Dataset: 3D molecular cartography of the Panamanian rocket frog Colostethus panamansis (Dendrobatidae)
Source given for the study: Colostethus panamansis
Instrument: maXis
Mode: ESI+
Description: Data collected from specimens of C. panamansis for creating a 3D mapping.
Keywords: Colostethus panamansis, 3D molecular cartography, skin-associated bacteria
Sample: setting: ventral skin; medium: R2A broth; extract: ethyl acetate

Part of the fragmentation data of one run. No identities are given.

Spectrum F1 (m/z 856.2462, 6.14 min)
m/z,I(rel) (%)
261.061,100
347.127,100
325.145,88
445.114,69
423.128,53
163.074,32
487.216,21
145.064,15
348.132,12
326.145,12
446.125,10
769.248,9
649.271,9
225.036,9

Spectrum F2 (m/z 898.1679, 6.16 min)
m/z,I(rel) (%)
378.062,100
325.142,95
261.060,89
423.130,56
313.979,50
163.077,42
540.125,41
476.047,38
331.989,38
379.064,36
276.021,31
477.050,31
479.053,24
262.065,23

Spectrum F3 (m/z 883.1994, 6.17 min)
m/z,I(rel) (%)
461.082,100
559.069,56
785.220,30
462.078,25
317.027,14
479.099,14
347.125,13
363.097,10
541.052,10
665.157,9
443.063,9
463.086,8
325.145,8
786.223,7

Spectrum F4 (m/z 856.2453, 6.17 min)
m/z,I(rel) (%)
261.061,100
325.144,98
347.128,96
445.114,71
423.130,39
163.076,24
145.062,15
487.211,13
446.113,12
326.151,12
348.127,11
769.253,11
585.202,8
649.283,8

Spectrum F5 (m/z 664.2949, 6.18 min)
m/z,I(rel) (%)
259.116,100
241.103,83
243.120,71
231.120,62
213.107,48
145.062,46
148.071,43
388.172,39
479.053,33
347.129,31
102.062,27
370.163,27
195.092,26
171.126,24

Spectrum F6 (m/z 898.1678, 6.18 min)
m/z,I(rel) (%)
261.063,100
378.058,81
325.145,63
276.020,50
540.122,48
331.994,41
476.041,38
423.134,34
225.036,30
145.061,25
313.978,24
326.154,22
702.200,21
163.077,19

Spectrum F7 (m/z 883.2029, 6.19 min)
m/z,I(rel) (%)
461.082,100
559.069,42
479.084,35
462.082,22
785.220,21
363.105,19
325.143,13
883.199,11
786.235,10
347.121,9
98.989,7
476.049,7
560.070,7
443.073,7

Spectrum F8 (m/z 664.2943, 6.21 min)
m/z,I(rel) (%)
241.105,100
243.118,93
259.117,90
388.167,35
231.119,34
213.106,32
195.095,31
148.074,31
347.129,30
130.062,28
378.059,26
102.065,24
370.161,23
145.061,23

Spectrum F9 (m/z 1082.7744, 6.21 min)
m/z,I(rel) (%)
325.145,100
261.061,75
163.076,41
423.133,39
445.111,26
574.033,22
487.215,21
326.144,20
476.051,18
145.062,17
800.180,14
801.176,12
347.132,11
649.278,11

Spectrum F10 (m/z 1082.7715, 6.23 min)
m/z,I(rel) (%)
325.142,100
261.062,38
487.204,29
163.076,28
423.135,25
347.121,18
145.062,14
649.276,14
898.178,12
664.285,12
445.118,12
326.140,10
225.035,9
748.265,8

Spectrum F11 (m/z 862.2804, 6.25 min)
m/z,I(rel) (%)
261.061,100
347.127,80
325.144,68
344.121,44
461.080,44
163.075,42
145.064,34
98.994,31
506.192,24
225.037,23
445.108,21
559.070,19
785.219,18
423.128,17

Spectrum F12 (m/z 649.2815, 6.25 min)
m/z,I(rel) (%)
344.121,100
461.083,93
347.130,37
227.125,27
479.093,26
559.077,26
163.075,17
98.993,17
127.047,16
145.062,15
109.040,10
359.031,10
506.679,9
191.058,8

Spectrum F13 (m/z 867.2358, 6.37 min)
m/z,I(rel) (%)
347.127,100
445.113,16
348.131,13
344.120,6
145.062,5
261.060,5
461.078,5
325.147,4
506.191,4
163.074,3
785.215,3
349.132,3
559.057,3
446.113,2

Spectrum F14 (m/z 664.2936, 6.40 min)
m/z,I(rel) (%)
225.109,100
243.120,96
259.117,92
241.103,90
213.107,36
231.119,33
370.159,32
102.064,31
388.171,22
148.073,21
195.095,19
347.129,17
130.061,16
622.087,15

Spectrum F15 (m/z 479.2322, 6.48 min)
m/z,I(rel) (%)
155.094,100
461.087,45
317.028,36
299.013,22
196.968,20
214.990,18
232.991,17
277.027,16
190.981,16
188.940,14
208.999,12
201.024,11
230.960,11
238.982,10

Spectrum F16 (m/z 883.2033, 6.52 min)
m/z,I(rel) (%)
461.080,100
559.068,45
785.207,19
479.090,16
462.084,12
347.130,8
363.106,8
261.060,8
317.020,6
401.054,6
560.073,5
786.211,4
463.082,4
503.086,4

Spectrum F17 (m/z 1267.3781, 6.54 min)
m/z,I(rel) (%)
325.143,100
423.132,61
261.060,53
487.213,43
747.267,31
649.278,21
163.076,16
845.255,12
521.112,11
424.131,11
326.157,10
488.212,9
585.191,7
327.146,7

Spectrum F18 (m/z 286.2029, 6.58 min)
m/z,I(rel) (%)
183.165,100
209.146,25
184.168,14
238.180,12
189.143,12
114.076,8
177.103,7
123.053,6
232.947,6
112.049,6
258.173,6
125.080,5
284.197,5
223.134,5

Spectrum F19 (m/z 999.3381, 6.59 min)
m/z,I(rel) (%)
325.143,100
261.063,93
163.075,50
423.132,35
487.211,33
326.150,18
145.061,17
289.119,16
98.992,12
424.132,12
664.286,11
649.266,11
225.032,9
476.056,7

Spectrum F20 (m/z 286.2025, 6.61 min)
m/z,I(rel) (%)
183.165,100
189.138,40
184.167,17
155.092,14
211.160,12
96.094,11
238.174,10
136.946,10
153.055,9
135.069,8
209.151,8
179.135,8
178.041,8
267.001,8

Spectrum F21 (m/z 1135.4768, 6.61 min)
m/z,I(rel) (%)
325.144,100
163.075,36
145.063,31
487.207,12
127.051,9
289.117,6
326.145,6
146.062,4
347.127,4
290.113,3
271.100,3
597.267,3
225.047,3
253.099,3

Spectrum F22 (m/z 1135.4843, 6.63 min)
m/z,I(rel) (%)
325.142,100
163.075,48
145.061,34
326.147,16
289.121,14
487.218,9
445.115,6
261.061,5
164.075,5
127.047,4
181.098,4
290.123,4
146.068,3
271.108,3

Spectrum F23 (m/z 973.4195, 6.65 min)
m/z,I(rel) (%)
325.142,100
163.075,73
347.121,33
145.057,28
289.120,20
127.049,19
145.912,11
467.190,8
378.046,8
669.063,8
506.193,8
794.764,7
701.318,7
707.099,7

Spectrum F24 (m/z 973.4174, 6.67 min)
m/z,I(rel) (%)
163.075,100
325.144,92
145.063,81
326.145,30
347.117,17
261.060,15
487.227,15
127.051,11
758.801,11
289.122,11
567.088,8
965.254,8
265.106,7
271.098,7

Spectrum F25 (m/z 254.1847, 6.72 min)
m/z,I(rel) (%)
195.130,100
155.092,16
194.146,15
125.083,14
167.133,13
254.185,10
196.131,8
98.069,6
149.115,6
98.011,5
195.105,5
99.080,4
112.097,4
184.973,4

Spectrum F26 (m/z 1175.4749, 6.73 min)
m/z,I(rel) (%)
1175.479,100
325.145,60
163.076,17
487.207,14
347.125,14
289.127,11
1095.679,7
332.124,7
700.227,7
893.124,6
447.014,6
780.159,6
1172.482,6
407.243,6

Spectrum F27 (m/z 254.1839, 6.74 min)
m/z,I(rel) (%)
195.130,100
167.134,18
196.134,16
254.181,11
125.083,10
155.098,7
194.149,4
122.112,4
98.070,3
193.047,3
166.150,3
156.104,3
202.989,3
237.015,3

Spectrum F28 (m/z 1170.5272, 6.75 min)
m/z,I(rel) (%)
325.145,100
163.074,25
487.212,23
326.147,16
145.063,15
327.143,6
625.006,4
649.268,3
811.346,3
325.087,3
289.115,3
461.089,3
1017.499,3
271.106,3

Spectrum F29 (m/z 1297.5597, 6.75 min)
m/z,I(rel) (%)
325.143,100
163.074,25
487.210,22
145.064,12
326.145,11
127.050,10
289.108,8
327.162,5
146.064,4
649.267,4
347.131,4
382.202,4
488.211,4
975.087,3

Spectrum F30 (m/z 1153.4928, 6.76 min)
m/z,I(rel) (%)
325.142,100
163.077,48
326.147,22
145.060,21
347.129,14
487.219,12
289.119,11
152.071,9
327.150,8
164.082,8
127.051,7
271.101,6
247.100,5
488.214,5

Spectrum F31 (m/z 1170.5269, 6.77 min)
m/z,I(rel) (%)
325.143,100
163.074,28
145.062,26
326.142,18
487.205,9
289.119,8
649.279,6
347.141,5
327.165,5
489.212,5
613.259,4
261.057,3
863.522,3
97.046,3

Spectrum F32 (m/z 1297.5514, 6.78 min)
m/z,I(rel) (%)
325.144,100
487.211,34
163.072,16
649.282,11
326.142,9
289.113,9
164.074,8
327.150,5
451.200,5
146.072,5
1175.464,5
717.909,5
791.204,5
849.223,5

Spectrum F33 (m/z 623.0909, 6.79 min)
m/z,I(rel) (%)
623.090,100
540.057,89
478.033,32
558.068,29
476.039,19
394.007,19
456.031,18
414.016,12
416.012,11
331.985,9
541.060,9
351.993,7
289.971,6
458.027,5

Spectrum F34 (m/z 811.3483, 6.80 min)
m/z,I(rel) (%)
145.063,100
163.075,75
325.142,49
127.051,27
146.065,14
347.128,9
289.116,7
147.068,5
346.082,4
155.034,4
164.080,3
101.029,3
291.121,3
758.800,3

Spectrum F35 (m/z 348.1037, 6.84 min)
m/z,I(rel) (%)
136.074,100
152.068,29
137.069,11
97.038,10
249.073,8
112.067,7
136.051,7
205.071,7
184.043,6
157.102,6
135.044,5
288.066,5
147.095,5
206.060,5

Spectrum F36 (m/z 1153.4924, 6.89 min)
m/z,I(rel) (%)
325.142,100
163.073,32
145.061,16
326.142,12
487.223,9
289.120,8
649.285,5
348.098,4
349.133,4
451.169,4
488.203,3
1049.065,3
489.217,3
1026.216,3

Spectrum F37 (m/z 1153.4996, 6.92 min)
m/z,I(rel) (%)
325.139,100
163.075,69
145.062,41
487.207,26
289.126,15
326.145,12
127.053,10
1005.924,9
348.105,9
488.214,7
904.735,7
901.607,7
451.194,6
327.140,6

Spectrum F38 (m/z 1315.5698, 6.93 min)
m/z,I(rel) (%)
325.145,100
487.215,39
163.073,15
649.280,12
289.119,10
145.062,8
811.406,7
326.140,7
565.646,7
1175.484,6
785.093,5
1026.699,5
1173.458,5
136.070,4

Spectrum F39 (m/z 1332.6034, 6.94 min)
m/z,I(rel) (%)
325.144,100
487.215,46
385.173,18
488.218,15
326.148,15
145.059,12
811.347,11
649.289,11
326.186,10
127.100,10
349.104,10
343.160,9
163.071,8
147.062,8

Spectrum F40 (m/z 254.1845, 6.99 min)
m/z,I(rel) (%)
195.131,100
136.074,20
167.133,20
196.132,11
125.081,9
254.184,9
137.077,4
98.069,3
168.137,3
194.150,2

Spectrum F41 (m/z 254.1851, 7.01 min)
m/z,I(rel) (%)
195.131,100
136.074,15
167.135,12
196.136,12
125.081,8
119.048,5
194.148,4
137.077,3

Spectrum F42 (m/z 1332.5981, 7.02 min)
m/z,I(rel) (%)
325.141,100
487.211,26
326.149,16
325.104,14
145.061,13
163.072,10
489.220,10
811.348,9
649.307,7
127.058,7
1175.465,7
146.076,7
488.202,7
650.279,5

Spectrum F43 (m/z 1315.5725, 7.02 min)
m/z,I(rel) (%)
325.142,100
326.143,33
163.074,28
487.219,25
289.118,18
649.266,17
164.080,12
327.145,12
348.124,10
145.068,7
348.107,6
165.079,6
242.096,6
328.151,6

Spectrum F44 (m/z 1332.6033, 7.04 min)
m/z,I(rel) (%)
325.150,100
487.209,59
326.146,35
649.277,16
289.123,13
488.217,13
650.292,13
163.072,12
145.063,11
348.102,10
811.339,10
973.424,10
524.233,8
1175.458,7

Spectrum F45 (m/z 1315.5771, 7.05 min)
m/z,I(rel) (%)
325.143,100
487.209,30
163.076,19
145.065,15
326.152,15
649.281,11
289.120,10
348.102,9
489.228,8
488.207,7
811.361,6
1242.261,6
164.074,6
286.209,5

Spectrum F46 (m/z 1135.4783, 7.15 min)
m/z,I(rel) (%)
325.142,100
145.063,60
163.075,58
326.148,25
289.118,16
164.076,9
327.148,9
487.219,9
181.090,6
348.100,6
97.034,5
347.128,5
634.250,4
250.117,4

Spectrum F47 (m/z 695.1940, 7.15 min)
m/z,I(rel) (%)
622.088,100
136.070,42
348.105,33
623.082,26
349.106,16
276.016,10
346.695,9
384.993,7
558.068,6
360.038,6
382.160,6
381.085,5
448.010,5
137.079,5

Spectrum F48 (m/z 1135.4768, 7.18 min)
m/z,I(rel) (%)
325.143,100
163.076,60
145.066,23
326.150,21
289.118,14
487.208,12
307.129,9
488.218,8
181.092,7
649.267,6
327.142,6
147.079,5
348.109,4
136.078,3

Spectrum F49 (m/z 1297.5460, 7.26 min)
m/z,I(rel) (%)
325.143,100
163.073,26
487.215,20
145.062,16
326.140,11
348.106,10
488.207,10
289.120,7
164.084,6
649.276,4
433.175,4
247.104,4
808.160,4
650.277,4

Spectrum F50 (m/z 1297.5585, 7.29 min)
m/z,I(rel) (%)
325.142,100
145.062,16
326.144,12
487.212,12
488.213,9
163.077,9
348.097,5
271.103,5
164.083,4
649.274,4
290.148,3
141.920,3
250.132,3
1262.005,3

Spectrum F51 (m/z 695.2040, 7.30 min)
m/z,I(rel) (%)
622.091,100
348.101,66
136.072,39
623.087,16
231.118,9
416.016,6
185.060,6
251.119,6
349.099,6
378.059,6
619.578,6
188.994,5
348.149,5
653.225,5

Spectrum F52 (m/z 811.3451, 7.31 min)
m/z,I(rel) (%)
163.075,100
145.062,65
325.140,32
127.047,12
164.076,10
326.146,8
103.049,7
254.104,6
163.134,6
307.128,6
146.064,5
290.132,5
120.090,5
271.111,5

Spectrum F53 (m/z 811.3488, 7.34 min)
m/z,I(rel) (%)
145.062,100
163.077,48
325.145,23
127.050,17
97.039,15
327.153,8
370.083,6
164.085,5
289.133,5
215.113,5
290.123,5
256.019,5
549.072,5
181.092,5

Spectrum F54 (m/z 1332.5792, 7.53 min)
m/z,I(rel) (%)
325.142,100
163.075,24
487.212,22
649.273,16
326.142,15
488.211,10
289.120,10
145.061,7
348.100,5
545.850,5
325.107,4
1201.237,4
1199.970,4
251.124,4

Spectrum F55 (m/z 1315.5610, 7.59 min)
m/z,I(rel) (%)
325.144,100
487.211,39
163.074,33
326.148,14
289.119,13
351.201,12
325.185,11
649.281,10
146.066,7
340.154,6
164.080,6
1031.544,5
127.048,5
889.039,5

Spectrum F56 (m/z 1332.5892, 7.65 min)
m/z,I(rel) (%)
325.144,100
487.209,44
163.074,16
145.061,14
326.147,12
488.215,11
649.287,8
327.143,8
329.206,7
289.117,6
651.285,6
288.225,4
146.070,4
1332.602,4

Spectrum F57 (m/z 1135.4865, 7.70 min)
m/z,I(rel) (%)
325.144,100
163.074,32
145.061,21
289.121,12
326.148,10
487.213,9
163.098,6
351.195,6
253.097,6
327.145,5
962.153,4
584.118,4
1087.118,4
781.824,4

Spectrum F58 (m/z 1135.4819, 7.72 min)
m/z,I(rel) (%)
325.144,100
163.077,65
145.064,20
326.147,11
487.208,10
289.114,9
164.077,9
290.117,6
845.016,6
327.142,5
229.050,5
866.462,4
127.054,4
146.067,4

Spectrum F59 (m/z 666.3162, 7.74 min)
m/z,I(rel) (%)
622.089,100
163.074,14
325.143,11
623.073,9
540.045,8
145.058,5
127.044,4
129.057,4
559.051,4
664.292,4
127.082,4
138.067,4
160.972,4
368.885,3

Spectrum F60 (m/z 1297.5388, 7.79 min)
m/z,I(rel) (%)
325.144,100
163.077,21
145.062,16
326.156,13
487.205,12
649.278,9
487.242,6
327.151,5
1084.419,5
164.126,4
98.043,4
488.212,4
97.034,3
290.137,3

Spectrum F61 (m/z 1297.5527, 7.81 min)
m/z,I(rel) (%)
325.144,100
487.215,39
163.074,19
289.118,18
145.061,14
649.276,12
326.143,9
97.040,4
146.067,4
348.108,4
1105.184,4
811.375,4
650.293,3
259.059,3

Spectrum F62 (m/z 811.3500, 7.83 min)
m/z,I(rel) (%)
145.063,100
325.142,72
163.072,54
127.053,19
97.038,17
289.128,9
181.082,7
254.116,7
290.113,6
349.107,6
146.071,6
336.083,6
624.173,6
271.126,6

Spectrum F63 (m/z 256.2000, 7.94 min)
m/z,I(rel) (%)
197.146,100
169.149,53
198.149,28
256.202,24
98.067,16
240.106,15
152.119,15
99.099,12
168.174,11
127.094,10
109.062,8
124.124,8
222.977,8
195.127,7

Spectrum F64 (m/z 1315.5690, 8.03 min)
m/z,I(rel) (%)
325.142,100
487.211,26
326.148,22
163.074,20
649.277,14
650.285,6
220.078,6
811.339,6
967.084,6
325.249,6
447.185,5
1264.547,5
843.354,5
317.103,5

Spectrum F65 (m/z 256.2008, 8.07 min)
m/z,I(rel) (%)
197.147,100
169.150,48
256.201,14
98.067,13
124.122,13
152.121,12
198.153,8
127.101,8
99.101,7
170.149,5
239.177,4
108.054,3
240.110,2
151.137,2

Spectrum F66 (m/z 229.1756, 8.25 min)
m/z,I(rel) (%)
116.081,100
110.081,23
185.086,15
159.111,15
139.139,8
170.076,8
111.105,8
175.136,8
117.086,8
164.124,7
130.075,7
180.950,7
148.950,6
98.069,6

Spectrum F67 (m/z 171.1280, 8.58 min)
m/z,I(rel) (%)
169.090,100
115.065,13
168.082,6
158.102,5
142.079,4
99.110,3
122.081,3
118.077,3

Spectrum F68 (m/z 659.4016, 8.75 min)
m/z,I(rel) (%)
344.214,100
227.124,46
169.112,34
659.400,32
199.126,23
141.115,16
345.216,14
229.139,14
491.297,13
245.149,13
120.092,9
316.194,9
247.149,8
298.184,8

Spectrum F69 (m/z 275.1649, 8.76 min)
m/z,I(rel) (%)
132.093,100
120.091,97
231.133,23
118.077,16
215.096,15
146.076,14
121.096,13
130.077,13
158.094,11
174.149,11
187.069,10
157.104,10
178.103,10
230.156,9

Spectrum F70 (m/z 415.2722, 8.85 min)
m/z,I(rel) (%)
302.178,100
189.102,32
188.086,27
183.165,22
229.173,17
165.036,17
170.077,17
205.115,17
159.107,16
303.182,13
183.127,13
197.145,12
130.074,10
256.167,10

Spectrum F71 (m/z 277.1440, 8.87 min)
m/z,I(rel) (%)
120.091,100
231.133,26
121.094,17
186.106,15
168.098,15
131.060,11
185.123,8
232.129,7
158.071,6
277.147,6
130.077,6
167.100,5
160.125,5
214.104,5

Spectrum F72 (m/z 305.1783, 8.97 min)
m/z,I(rel) (%)
112.086,100
152.069,68
136.073,60
162.104,50
208.115,44
135.043,24
113.089,19
153.076,17
120.090,12
153.051,12
259.164,11
305.176,11
163.106,10
133.076,10

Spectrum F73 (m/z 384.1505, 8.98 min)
m/z,I(rel) (%)
252.097,100
162.091,18
192.070,15
234.081,13
206.087,13
253.098,12
188.073,9
136.075,6
384.150,5
163.096,3

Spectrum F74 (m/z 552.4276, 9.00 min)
m/z,I(rel) (%)
229.175,100
211.164,74
183.167,45
230.180,16
552.427,14
324.260,10
212.169,9
342.270,7
306.244,7
230.132,7
136.074,6
97.038,6
439.331,5
326.240,5

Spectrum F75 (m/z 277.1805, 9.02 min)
m/z,I(rel) (%)
136.088,100
107.058,45
204.157,29
119.060,22
171.128,19
114.102,13
137.092,11
232.154,9
168.096,7
185.122,7
135.080,7
277.178,6
121.076,6
249.185,6

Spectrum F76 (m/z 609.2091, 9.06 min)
m/z,I(rel) (%)
545.186,100
527.176,78
348.104,71
136.074,55
563.198,53
499.177,47
517.187,38
546.187,31
609.206,30
528.177,20
500.182,14
564.207,12
547.189,12
544.191,12

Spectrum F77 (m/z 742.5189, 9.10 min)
m/z,I(rel) (%)
211.163,100
183.166,82
441.348,81
155.095,57
324.257,53
231.192,40
742.519,39
512.332,37
625.429,32
399.239,27
302.176,24
442.349,23
284.163,23
371.241,21

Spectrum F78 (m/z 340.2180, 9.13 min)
m/z,I(rel) (%)
181.114,100
209.112,33
182.116,13
229.175,13
210.113,8
211.163,6
197.147,5
183.167,5
188.089,5
132.113,5
245.093,4
147.053,3
151.104,3
277.201,3

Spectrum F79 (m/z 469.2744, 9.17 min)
m/z,I(rel) (%)
181.114,100
197.146,89
209.112,67
243.156,55
338.166,27
102.065,19
132.114,10
244.156,9
198.151,9
129.081,9
210.117,8
155.130,6
225.141,5
182.122,5

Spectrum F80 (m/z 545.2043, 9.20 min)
m/z,I(rel) (%)
531.267,100
469.263,92
515.135,34
513.257,32
470.267,31
445.130,25
304.104,24
532.275,19
300.178,17
497.130,16
485.259,15
485.127,14
197.147,12
270.109,10

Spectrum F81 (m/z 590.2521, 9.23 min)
m/z,I(rel) (%)
348.103,100
136.074,84
347.140,47
349.108,13
165.008,6
137.077,4
330.089,3
347.056,3
350.112,3
197.146,2
245.144,2
120.092,2
203.123,2
130.077,2

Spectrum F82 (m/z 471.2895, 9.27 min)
m/z,I(rel) (%)
148.073,100
197.148,95
247.151,56
130.060,42
245.138,40
225.141,30
183.126,24
129.079,23
211.165,22
211.128,20
181.112,17
261.167,13
324.217,13
113.119,13

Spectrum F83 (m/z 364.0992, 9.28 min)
m/z,I(rel) (%)
152.070,100
251.123,15
153.073,14
265.140,12
153.052,10
165.010,8
135.043,7
120.092,5
128.057,4
220.139,4
247.130,4
166.096,3
176.073,3
266.141,3

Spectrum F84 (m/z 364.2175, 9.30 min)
m/z,I(rel) (%)
152.071,100
364.217,40
251.123,25
265.138,16
135.042,14
153.057,9
120.091,8
153.071,8
126.068,6
165.013,6
154.052,4
152.044,4
177.123,3
171.093,3

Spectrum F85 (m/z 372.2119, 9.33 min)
m/z,I(rel) (%)
197.147,100
148.076,35
130.059,31
102.064,19
141.080,16
136.074,9
247.139,7
238.109,7
199.090,7
360.094,6
258.092,6
143.128,6
175.070,6
188.051,6

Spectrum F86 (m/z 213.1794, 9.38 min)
m/z,I(rel) (%)
140.156,100
168.154,38
211.162,27
185.183,22
213.183,22
113.044,15
114.098,14
112.084,12
183.172,12
193.146,7
150.969,6
123.129,6
145.085,6
193.070,6

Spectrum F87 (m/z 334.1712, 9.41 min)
m/z,I(rel) (%)
120.091,100
231.135,44
186.109,19
149.071,11
121.091,9
152.072,9
112.059,8
166.098,7
130.077,6
162.082,5
173.028,4
153.052,4
315.158,4
150.073,4

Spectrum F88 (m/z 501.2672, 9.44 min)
m/z,I(rel) (%)
197.147,100
259.118,97
241.104,84
130.064,60
243.108,52
225.145,39
148.072,30
102.066,28
136.085,26
198.146,24
181.114,15
213.110,14
155.093,13
231.122,12

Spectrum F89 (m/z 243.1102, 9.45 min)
m/z,I(rel) (%)
172.103,100
216.096,97
198.084,94
243.110,59
170.086,33
145.089,15
217.098,15
199.086,13
200.099,10
173.106,10
120.091,8
182.087,8
197.147,8
130.075,7

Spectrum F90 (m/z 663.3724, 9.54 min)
m/z,I(rel) (%)
663.372,100
560.338,9
245.140,5
607.349,4
622.080,4
661.389,4
547.328,3
606.346,3
550.280,3
561.357,3
189.097,3
352.233,3
491.296,3
205.158,2

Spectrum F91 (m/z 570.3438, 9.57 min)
m/z,I(rel) (%)
263.164,100
360.224,95
361.231,20
264.169,11
225.142,9
136.074,9
195.131,9
183.127,7
308.192,4
166.097,4
211.128,4
362.229,4
120.091,3
314.214,3
